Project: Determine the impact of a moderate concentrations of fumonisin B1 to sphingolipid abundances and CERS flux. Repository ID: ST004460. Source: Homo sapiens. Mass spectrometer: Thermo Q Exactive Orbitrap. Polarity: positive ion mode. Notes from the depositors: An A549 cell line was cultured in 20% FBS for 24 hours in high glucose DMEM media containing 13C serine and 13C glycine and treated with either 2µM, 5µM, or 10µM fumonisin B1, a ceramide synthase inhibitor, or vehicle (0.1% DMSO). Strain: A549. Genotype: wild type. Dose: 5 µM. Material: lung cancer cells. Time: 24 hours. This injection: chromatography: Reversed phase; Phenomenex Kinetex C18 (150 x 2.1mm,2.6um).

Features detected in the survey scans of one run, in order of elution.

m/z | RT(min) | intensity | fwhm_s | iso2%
1411.963 | 15.46 | 1.4e5 | 9 | -
1287.860 | 15.47 | 3.5e5 | 26 | -
955.773 | 15.48 | 7.0e5 | 26 | -
889.806 | 15.48 | 5.3e5 | 57 | -
907.853 | 15.49 | 1.1e6 | 41 | -
694.650 | 15.49 | 5.3e5 | 20 | -
1001.837 | 15.49 | 5.3e5 | 39 | -
684.614 | 15.49 | 3.2e5 | 13 | -
957.779 | 15.49 | 2.1e5 | 28 | -
971.748 | 15.49 | 1.8e5 | 22 | -
944.771 | 15.50 | 5.7e5 | 32 | -
537.525 | 15.50 | 1.7e5 | 24 | -
858.695 | 15.51 | 3.3e5 | 7 | -
584.562 | 15.51 | 3.2e5 | 7 | -
911.805 | 15.52 | 2.7e5 | 35 | -
896.710 | 15.52 | 2.6e5 | 12 | -
989.700 | 15.52 | 1.5e5 | 12 | -
860.702 | 15.53 | 2.6e5 | 8 | -
1285.861 | 15.53 | 1.8e5 | 30 | -
899.711 | 15.54 | 1.1e6 | 13 | 23
941.805 | 15.54 | 1.9e5 | 7 | -
874.727 | 15.55 | 1.7e6 | 13 | -
821.743 | 15.55 | 1.5e6 | 34 | -
844.740 | 15.55 | 6.1e5 | 15 | -
956.776 | 15.55 | 5.2e5 | 28 | -
973.727 | 15.55 | 3.9e5 | 11 | 27
915.684 | 15.55 | 3.3e5 | 13 | -
825.695 | 15.56 | 4.5e5 | 35 | -
699.607 | 15.56 | 2.3e5 | 17 | -
665.607 | 15.57 | 2.0e5 | 14 | -
888.803 | 15.59 | 8.7e5 | 61 | -
826.698 | 15.59 | 2.3e5 | 33 | -
866.818 | 15.59 | 1.8e5 | 19 | -
664.603 | 15.60 | 3.9e5 | 13 | -
669.559 | 15.60 | 2.3e5 | 12 | -
908.856 | 15.60 | 4.0e5 | 40 | -
988.834 | 15.61 | 1.8e5 | 19 | -
1438.982 | 15.62 | 3.7e5 | 12 | 21
522.561 | 15.62 | 1.9e5 | 6 | -
1433.024 | 15.63 | 9.3e5 | 11 | 38
995.332 | 15.63 | 2.6e5 | 6 | 56
1723.468 | 15.63 | 1.8e5 | 23 | -
1459.961 | 15.64 | 1.8e5 | 8 | -
893.759 | 15.64 | 1.6e5 | 40 | -
1437.979 | 15.65 | 4.4e5 | 11 | -
994.331 | 15.66 | 2.4e5 | 7 | -
1415.997 | 15.67 | 2.4e5 | 12 | -
1722.468 | 15.67 | 1.9e5 | 27 | -
1724.468 | 15.67 | 1.5e5 | 23 | -
748.791 | 15.68 | 2.2e5 | 9 | -
798.713 | 15.69 | 1.6e5 | 14 | -
731.764 | 15.70 | 2.6e5 | 8 | -
1417.000 | 15.70 | 2.1e5 | 12 | -
1497.977 | 15.71 | 3.4e5 | 12 | 51
1475.995 | 15.72 | 1.0e6 | 12 | 40
1454.013 | 15.72 | 5.0e5 | 12 | 39
1395.008 | 15.72 | 4.6e5 | 8 | 37
922.724 | 15.72 | 4.5e5 | 13 | -
1399.965 | 15.72 | 2.4e5 | 9 | -
1377.981 | 15.72 | 1.4e5 | 9 | -
1050.850 | 15.73 | 4.2e5 | 20 | -
967.821 | 15.73 | 2.2e5 | 9 | -
1519.958 | 15.74 | 1.7e5 | 13 | -
697.654 | 15.77 | 1.7e5 | 13 | -
1721.469 | 15.77 | 1.5e5 | 21 | -
696.650 | 15.80 | 3.7e5 | 14 | -
701.606 | 15.80 | 2.0e5 | 14 | -
606.554 | 15.80 | 1.9e5 | 46 | -
577.519 | 15.81 | 1.7e6 | 22 | -
926.759 | 15.81 | 5.3e5 | 15 | 20
782.724 | 15.81 | 5.1e5 | 13 | -
872.719 | 15.81 | 4.3e5 | 18 | -
1064.803 | 15.81 | 2.3e5 | 9 | -
1683.540 | 15.81 | 2.3e5 | 13 | -
550.491 | 15.81 | 1.8e5 | 35 | -
891.812 | 15.81 | 1.6e5 | 19 | -
1648.449 | 15.82 | 7.9e5 | 21 | -
902.809 | 15.82 | 5.2e5 | 113 | -
822.746 | 15.82 | 4.9e5 | 32 | -
1651.447 | 15.82 | 3.7e5 | 19 | -
661.614 | 15.82 | 2.9e5 | 16 | -
1063.803 | 15.82 | 1.9e5 | 9 | -
898.770 | 15.82 | 1.6e5 | 23 | -
1405.071 | 15.82 | 1.5e5 | 4 | -
551.504 | 15.83 | 8.1e5 | 25 | -
871.716 | 15.84 | 7.4e5 | 20 | -
1646.450 | 15.85 | 4.2e5 | 19 | -
1064.303 | 15.85 | 2.1e5 | 10 | -
1684.544 | 15.86 | 2.4e5 | 13 | -
858.753 | 15.86 | 2.0e5 | 30 | -
578.523 | 15.87 | 6.5e5 | 25 | -
1650.448 | 15.87 | 5.4e5 | 21 | -
552.507 | 15.87 | 3.1e5 | 23 | -
880.797 | 15.87 | 2.3e5 | 14 | -
873.721 | 15.87 | 1.7e5 | 17 | -
945.732 | 15.88 | 2.3e5 | 14 | -
1649.449 | 15.89 | 6.8e5 | 21 | -
1647.450 | 15.89 | 5.9e5 | 20 | -
905.758 | 15.89 | 3.2e5 | 114 | -
1463.995 | 15.89 | 3.0e5 | 10 | -
579.536 | 15.89 | 2.7e5 | 22 | -
1442.012 | 15.89 | 1.4e5 | 9 | -
1425.979 | 15.90 | 1.1e6 | 9 | 41
1403.997 | 15.90 | 6.0e5 | 9 | 38
549.488 | 15.90 | 4.4e5 | 37 | -
1461.046 | 15.90 | 2.8e5 | 9 | -
929.758 | 15.91 | 6.8e5 | 18 | -
1464.997 | 15.92 | 2.3e5 | 11 | -
1469.943 | 15.92 | 1.9e5 | 8 | -
883.757 | 15.92 | 1.6e5 | 16 | -
1459.039 | 15.93 | 6.2e5 | 10 | -
1447.961 | 15.93 | 3.6e5 | 10 | -
946.735 | 15.93 | 1.5e5 | 15 | -
875.711 | 16.01 | 3.3e5 | 14 | -
722.666 | 16.03 | 4.7e5 | 9 | 12
916.834 | 16.04 | 1.9e5 | 16 | -
687.628 | 16.05 | 2.2e5 | 11 | -
1128.317 | 16.06 | 1.8e6 | 7 | -
727.621 | 16.06 | 2.8e5 | 10 | -
1020.802 | 16.06 | 2.1e5 | 16 | 39
871.758 | 16.07 | 1.4e6 | 17 | -
909.790 | 16.07 | 7.8e5 | 40 | -
923.780 | 16.07 | 3.4e5 | 25 | -
1000.745 | 16.07 | 2.7e5 | 10 | -
876.714 | 16.07 | 2.2e5 | 14 | -
927.733 | 16.07 | 1.7e5 | 28 | -
940.825 | 16.07 | 1.6e5 | 18 | -
1015.716 | 16.07 | 1.5e5 | 10 | -
1497.054 | 16.08 | 3.3e5 | 14 | 55
997.798 | 16.10 | 2.7e5 | 13 | -
1502.009 | 16.10 | 1.7e5 | 13 | 57
925.763 | 16.10 | 1.6e5 | 34 | -
944.771 | 16.11 | 1.6e6 | 12 | -
1431.016 | 16.11 | 1.0e6 | 13 | -
955.853 | 16.11 | 8.6e5 | 36 | -
925.726 | 16.11 | 6.8e5 | 34 | -
614.587 | 16.11 | 3.8e5 | 12 | -
999.742 | 16.11 | 3.7e5 | 12 | -
1496.962 | 16.11 | 3.4e5 | 14 | -
949.726 | 16.11 | 1.7e5 | 12 | -
910.793 | 16.12 | 5.2e5 | 36 | -
941.700 | 16.12 | 2.3e5 | 30 | -
619.543 | 16.13 | 5.4e5 | 14 | -
1032.896 | 16.14 | 1.4e5 | 52 | -
1473.976 | 16.14 | 7.4e5 | 14 | -
1432.019 | 16.14 | 5.4e5 | 13 | -
575.504 | 16.14 | 3.7e5 | 35 | -
615.591 | 16.14 | 1.8e5 | 12 | -
1312.176 | 16.14 | 1.4e5 | 8 | -
1411.205 | 16.15 | 5.9e5 | 9 | -
938.818 | 16.15 | 5.9e5 | 31 | -
1495.958 | 16.15 | 3.6e5 | 14 | -
1467.965 | 16.15 | 1.7e5 | 15 | 59
1430.013 | 16.16 | 1.2e6 | 14 | -
1451.052 | 16.16 | 2.7e5 | 11 | -
1548.375 | 16.16 | 1.6e5 | 9 | -
735.548 | 16.17 | 7.4e5 | 13 | -
1474.980 | 16.17 | 7.3e5 | 13 | -
1433.022 | 16.17 | 2.0e5 | 14 | -
1213.840 | 16.17 | 1.6e5 | 6 | -
1311.173 | 16.17 | 1.6e5 | 9 | -
726.619 | 16.17 | 1.4e5 | 16 | -
1416.160 | 16.17 | 1.4e5 | 6 | -
954.849 | 16.18 | 1.3e6 | 36 | -
959.806 | 16.18 | 2.2e5 | 19 | -
983.884 | 16.18 | 1.8e5 | 90 | -
1450.049 | 16.19 | 7.4e5 | 13 | -
1412.208 | 16.19 | 6.6e5 | 8 | 19
1002.840 | 16.19 | 2.2e5 | 23 | -
517.447 | 16.19 | 1.6e5 | 86 | -
979.851 | 16.20 | 3.5e5 | 29 | -
697.592 | 16.21 | 3.1e5 | 8 | -
864.875 | 16.21 | 1.5e5 | 9 | -
1510.357 | 16.22 | 3.8e5 | 9 | -
915.765 | 16.23 | 1.7e5 | 6 | -
1511.360 | 16.25 | 4.2e5 | 9 | -
836.707 | 16.26 | 1.5e5 | 13 | -
841.802 | 16.27 | 1.5e5 | 9 | -
556.535 | 16.30 | 1.3e6 | 12 | 9
812.765 | 16.30 | 1.3e6 | 11 | -
1000.834 | 16.30 | 7.7e5 | 68 | -
1609.510 | 16.30 | 4.6e5 | 8 | 52
838.787 | 16.30 | 4.5e5 | 22 | -
843.781 | 16.30 | 2.8e5 | 10 | -
817.720 | 16.30 | 2.3e5 | 12 | -
1673.544 | 16.30 | 1.6e5 | 10 | -
983.795 | 16.30 | 1.4e5 | 31 | -
834.700 | 16.31 | 9.5e5 | 13 | -
1026.850 | 16.31 | 6.8e5 | 24 | 30
729.676 | 16.31 | 2.0e5 | 4 | -
854.798 | 16.31 | 1.8e5 | 13 | -
1614.464 | 16.31 | 1.5e5 | 8 | 83
809.743 | 16.32 | 3.9e5 | 19 | -
748.697 | 16.32 | 2.0e5 | 19 | -
988.834 | 16.32 | 1.4e5 | 26 | -
1672.539 | 16.35 | 1.5e5 | 13 | -
808.740 | 16.36 | 7.6e5 | 17 | -
981.789 | 16.36 | 3.1e5 | 35 | -
839.790 | 16.36 | 2.4e5 | 23 | -
851.711 | 16.38 | 3.9e5 | 25 | -
601.519 | 16.38 | 1.6e5 | 26 | -
982.792 | 16.39 | 2.9e5 | 34 | -
1440.998 | 16.40 | 1.5e5 | 10 | -
1456.028 | 16.41 | 5.5e5 | 12 | 47
1481.020 | 16.41 | 2.2e5 | 10 | -
1478.010 | 16.42 | 1.2e6 | 12 | -
1499.992 | 16.42 | 4.1e5 | 11 | -
1439.994 | 16.42 | 1.7e5 | 12 | -
1435.040 | 16.43 | 3.5e5 | 9 | 38
1480.017 | 16.44 | 5.5e5 | 12 | -
1502.000 | 16.44 | 2.5e5 | 11 | -
1521.975 | 16.46 | 2.2e5 | 15 | -
922.859 | 16.47 | 5.3e5 | 17 | -
918.844 | 16.49 | 4.3e5 | 14 | -
982.881 | 16.49 | 2.3e5 | 105 | -
620.566 | 16.50 | 5.9e5 | 15 | -
940.778 | 16.50 | 3.7e5 | 16 | -
1430.389 | 16.50 | 3.3e5 | 11 | -
1522.978 | 16.50 | 1.8e5 | 13 | -
917.700 | 16.50 | 1.6e5 | 17 | -
682.650 | 16.50 | 1.5e5 | 16 | -
1425.393 | 16.51 | 1.7e6 | 12 | 88
775.637 | 16.51 | 4.8e5 | 18 | -
357.147 | 16.51 | 1.9e5 | 90 | -
608.567 | 16.51 | 1.8e5 | 18 | -
937.821 | 16.51 | 1.7e5 | 46 | -
1424.393 | 16.52 | 1.1e6 | 12 | -
902.730 | 16.53 | 3.4e5 | 16 | -
776.640 | 16.54 | 2.7e5 | 17 | -
621.570 | 16.54 | 2.4e5 | 15 | -
1431.389 | 16.54 | 1.5e5 | 10 | -
898.777 | 16.55 | 8.3e5 | 16 | -
1429.390 | 16.55 | 6.3e5 | 12 | -
836.807 | 16.55 | 4.5e5 | 31 | -
975.742 | 16.55 | 5.4e5 | 14 | -
654.609 | 16.55 | 2.5e5 | 10 | -
991.716 | 16.56 | 2.0e5 | 14 | -
668.577 | 16.57 | 2.0e5 | 11 | -
901.726 | 16.58 | 5.5e5 | 16 | -
976.746 | 16.58 | 3.6e5 | 16 | -
1277.260 | 16.58 | 2.9e5 | 6 | 39
899.780 | 16.58 | 2.0e5 | 13 | -
932.865 | 16.59 | 1.1e6 | 58 | -
879.812 | 16.59 | 1.0e6 | 29 | -
603.535 | 16.59 | 7.4e5 | 39 | -
910.823 | 16.59 | 1.7e5 | 16 | -
563.540 | 16.59 | 1.6e5 | 34 | -
1007.884 | 16.60 | 2.3e5 | 19 | -
1068.350 | 16.60 | 2.1e5 | 8 | 104
883.763 | 16.62 | 6.2e5 | 37 | -
1271.221 | 16.62 | 2.1e5 | 10 | -
1461.055 | 16.65 | 4.7e5 | 14 | -
1325.369 | 16.65 | 3.3e5 | 27 | -
866.818 | 16.65 | 2.8e5 | 19 | -
1270.217 | 16.65 | 2.4e5 | 10 | -
933.868 | 16.66 | 7.5e5 | 50 | -
1463.061 | 16.66 | 2.0e5 | 14 | -
1006.881 | 16.67 | 2.4e5 | 29 | -
1466.009 | 16.67 | 2.3e5 | 14 | -
579.525 | 16.67 | 1.4e5 | 22 | -
661.532 | 16.68 | 1.6e5 | 15 | -
1462.058 | 16.69 | 4.6e5 | 14 | -
1737.577 | 16.70 | 1.4e5 | 15 | -
371.163 | 16.71 | 2.4e5 | 130 | -
897.732 | 16.72 | 7.3e5 | 30 | -
931.773 | 16.72 | 5.7e5 | 29 | -
1323.870 | 16.72 | 3.7e5 | 27 | -
880.814 | 16.72 | 2.0e5 | 18 | -
578.523 | 16.73 | 6.1e5 | 29 | -
953.828 | 16.73 | 4.5e5 | 20 | -
969.837 | 16.73 | 2.8e5 | 10 | -
1322.870 | 16.73 | 1.9e5 | 16 | -
972.752 | 16.74 | 2.1e5 | 21 | -
892.834 | 16.74 | 2.1e5 | 37 | -
899.738 | 16.74 | 1.7e5 | 22 | -
934.871 | 16.75 | 2.8e5 | 48 | -
1263.173 | 16.75 | 2.3e5 | 10 | -
1471.959 | 16.75 | 2.2e5 | 7 | -
932.776 | 16.76 | 3.8e5 | 30 | -
898.735 | 16.76 | 4.5e5 | 29 | -
1324.869 | 16.76 | 3.9e5 | 18 | -
952.825 | 16.77 | 1.8e6 | 20 | -
577.519 | 16.77 | 1.8e6 | 29 | -
1427.995 | 16.77 | 1.1e6 | 8 | 40
955.773 | 16.77 | 9.7e5 | 21 | 27
1323.369 | 16.77 | 3.2e5 | 24 | -
971.749 | 16.77 | 3.0e5 | 18 | -
929.828 | 16.77 | 2.4e5 | 29 | -
903.762 | 16.77 | 1.9e5 | 15 | -
1735.571 | 16.77 | 1.4e5 | 20 | -
1406.013 | 16.78 | 6.2e5 | 9 | 48
1449.976 | 16.78 | 4.0e5 | 8 | 51
1314.192 | 16.78 | 1.9e5 | 11 | -
1324.370 | 16.80 | 4.2e5 | 31 | -
712.646 | 16.80 | 4.2e5 | 10 | -
902.758 | 16.80 | 2.7e5 | 16 | -
905.758 | 16.80 | 2.3e5 | 21 | -
1736.576 | 16.80 | 1.8e5 | 18 | -
1326.369 | 16.80 | 1.8e5 | 29 | -
1030.881 | 16.80 | 1.4e5 | 30 | -
900.802 | 16.81 | 1.4e6 | 21 | -
1499.071 | 16.81 | 2.4e5 | 15 | -
1796.488 | 16.81 | 2.4e5 | 25 | 63
1313.189 | 16.81 | 2.1e5 | 8 | -
906.814 | 16.81 | 1.7e5 | 29 | -
1431.004 | 16.81 | 1.7e5 | 10 | -
947.749 | 16.81 | 1.6e5 | 20 | -
612.593 | 16.83 | 1.8e5 | 9 | -
1363.204 | 16.84 | 1.5e5 | 9 | 73
964.834 | 16.85 | 3.6e5 | 30 | -
696.577 | 16.86 | 9.8e5 | 13 | -
711.548 | 16.87 | 2.6e5 | 13 | -
1500.074 | 16.87 | 2.5e5 | 16 | -
884.769 | 16.89 | 2.9e5 | 36 | -
725.621 | 16.93 | 1.9e5 | 21 | -
908.771 | 16.94 | 1.2e6 | 18 | 20
834.756 | 16.94 | 8.1e5 | 39 | -
720.666 | 16.94 | 5.0e5 | 22 | -
951.742 | 16.94 | 2.8e5 | 32 | -
1005.869 | 16.94 | 1.8e5 | 31 | -
913.727 | 16.94 | 1.7e5 | 14 | 30
839.711 | 16.94 | 1.6e5 | 18 | -
935.808 | 16.94 | 1.6e5 | 35 | -
550.593 | 16.96 | 1.7e5 | 8 | -
721.669 | 16.97 | 2.3e5 | 23 | -
703.622 | 16.98 | 1.6e5 | 10 | -
1476.997 | 16.99 | 1.7e5 | 15 | -
1433.032 | 17.00 | 2.4e5 | 13 | -
928.774 | 17.00 | 2.3e5 | 21 | -
663.629 | 17.00 | 1.8e5 | 9 | -
1450.059 | 17.01 | 8.9e5 | 13 | -
698.666 | 17.01 | 2.3e5 | 9 | -
930.850 | 17.03 | 1.1e6 | 50 | -
1454.011 | 17.03 | 5.2e5 | 12 | 41
808.776 | 17.03 | 2.4e5 | 20 | -
1577.429 | 17.03 | 1.5e5 | 16 | -
1432.029 | 17.03 | 2.8e5 | 13 | -
1004.865 | 17.03 | 2.4e5 | 44 | -
1475.993 | 17.03 | 2.0e5 | 12 | -
836.762 | 17.03 | 1.5e5 | 34 | -
948.793 | 17.04 | 4.5e5 | 36 | -
1451.062 | 17.04 | 4.3e5 | 13 | -
882.735 | 17.04 | 2.1e5 | 8 | -
929.778 | 17.04 | 1.4e5 | 17 | -
1449.056 | 17.05 | 9.6e5 | 13 | -
1574.431 | 17.05 | 3.7e5 | 18 | 70
952.746 | 17.06 | 1.9e5 | 32 | -
882.792 | 17.07 | 4.5e5 | 20 | -
999.813 | 17.07 | 1.9e5 | 16 | -
954.850 | 17.08 | 4.0e5 | 28 | -
1572.431 | 17.08 | 2.0e5 | 19 | -
840.792 | 17.08 | 1.4e5 | 21 | -
1002.762 | 17.10 | 2.5e5 | 16 | -
998.810 | 17.10 | 7.4e5 | 15 | -
724.682 | 17.11 | 3.5e5 | 20 | -
1202.337 | 17.12 | 1.3e6 | 8 | -
1001.758 | 17.12 | 3.5e5 | 14 | -
729.638 | 17.12 | 2.1e5 | 24 | -
839.790 | 17.13 | 4.1e5 | 18 | -
689.645 | 17.13 | 1.8e5 | 20 | -
838.787 | 17.20 | 5.6e5 | 20 | -
790.839 | 17.20 | 1.7e5 | 10 | -
864.803 | 17.29 | 6.5e5 | 30 | -
1458.045 | 17.29 | 2.3e5 | 14 | -
942.850 | 17.29 | 1.6e5 | 41 | -
1502.008 | 17.29 | 1.5e5 | 16 | -
551.504 | 17.30 | 2.7e5 | 13 | -
802.699 | 17.31 | 3.9e5 | 14 | -
1481.030 | 17.31 | 3.7e5 | 17 | -
523.473 | 17.33 | 3.3e5 | 14 | -
1475.072 | 17.34 | 8.8e5 | 18 | 42
873.775 | 17.34 | 8.0e5 | 39 | -
801.695 | 17.34 | 7.2e5 | 14 | -
980.866 | 17.34 | 4.8e5 | 51 | -
1480.027 | 17.34 | 4.2e5 | 16 | -
1459.048 | 17.34 | 2.3e5 | 14 | -
533.530 | 17.34 | 1.8e5 | 9 | -
1503.012 | 17.34 | 1.6e5 | 16 | -
872.772 | 17.37 | 1.2e6 | 39 | -
1052.866 | 17.38 | 2.3e5 | 22 | -
970.787 | 17.38 | 6.5e5 | 15 | -
924.794 | 17.39 | 4.3e5 | 39 | -
915.822 | 17.39 | 2.7e5 | 36 | -
877.727 | 17.40 | 2.0e5 | 29 | -
751.701 | 17.40 | 1.5e5 | 10 | -
1002.850 | 17.41 | 3.4e5 | 36 | -
981.869 | 17.42 | 3.2e5 | 48 | -
914.818 | 17.43 | 4.0e5 | 52 | -
755.653 | 17.44 | 1.8e5 | 10 | -
923.791 | 17.46 | 1.2e6 | 38 | -
737.564 | 17.46 | 2.5e5 | 18 | -
907.774 | 17.47 | 7.3e5 | 25 | -
750.698 | 17.48 | 2.7e5 | 12 | -
717.638 | 17.49 | 1.7e6 | 14 | -
721.590 | 17.50 | 1.5e6 | 14 | 13
952.834 | 17.50 | 1.3e6 | 21 | -
934.787 | 17.50 | 4.7e5 | 19 | 27
753.625 | 17.50 | 2.0e5 | 9 | -
958.788 | 17.50 | 1.4e5 | 77 | -
730.687 | 17.51 | 2.9e5 | 9 | -
